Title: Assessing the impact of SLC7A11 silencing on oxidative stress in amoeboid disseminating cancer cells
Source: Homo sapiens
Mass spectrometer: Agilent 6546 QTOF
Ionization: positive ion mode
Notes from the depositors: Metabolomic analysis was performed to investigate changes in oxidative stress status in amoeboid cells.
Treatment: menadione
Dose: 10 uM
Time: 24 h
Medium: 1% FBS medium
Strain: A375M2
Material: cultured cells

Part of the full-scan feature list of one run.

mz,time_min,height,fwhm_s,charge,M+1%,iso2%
781.878,10.19,8.3e3,6,-,-,-
830.504,10.19,8.3e3,7,-,-,-
1245.379,10.19,8.2e3,6,-,-,-
859.762,10.19,8.0e3,11,-,-,-
781.695,10.19,7.9e3,9,-,-,-
1071.947,10.19,7.2e3,7,-,-,-
906.005,10.19,6.9e3,5,-,-,-
781.423,10.19,6.8e3,6,-,-,-
905.914,10.19,6.8e3,10,-,-,-
1224.661,10.19,6.4e3,7,-,-,-
766.696,10.19,6.4e3,13,-,-,-
781.786,10.19,6.0e3,9,-,-,-
996.505,10.19,5.7e3,17,-,-,-
120.079,10.19,5.6e3,12,-,-,-
1087.448,10.19,5.5e3,8,-,-,-
767.002,10.19,5.4e3,8,-,-,-
996.396,10.19,5.3e3,6,-,-,-
972.060,10.19,5.3e3,6,-,-,-
971.288,10.19,5.1e3,8,1,72,-
318.163,10.21,1.6e4,3,-,-,-
790.970,10.21,1.5e4,7,-,-,-
583.289,10.21,1.2e4,6,-,-,-
608.380,10.21,9.9e3,4,-,-,-
830.417,10.21,7.8e3,9,3,90,-
781.514,10.21,7.5e3,6,-,-,-
1245.500,10.21,7.5e3,5,-,-,-
859.568,10.21,7.5e3,11,-,-,-
966.741,10.21,7.4e3,8,-,-,-
1087.083,10.21,6.4e3,12,-,-,-
830.337,10.21,6.1e3,6,3,154,-
861.857,10.21,5.4e3,5,-,-,-
725.390,10.21,5.1e3,7,-,-,-
791.065,10.22,1.6e4,7,-,-,-
790.882,10.22,1.5e4,7,-,-,-
790.790,10.22,1.4e4,8,-,-,-
869.768,10.22,1.4e4,6,2,59,-
195.111,10.22,1.4e4,7,-,-,-
869.867,10.22,1.3e4,9,-,-,-
966.407,10.22,1.2e4,8,-,-,-
1087.208,10.22,1.1e4,7,-,-,-
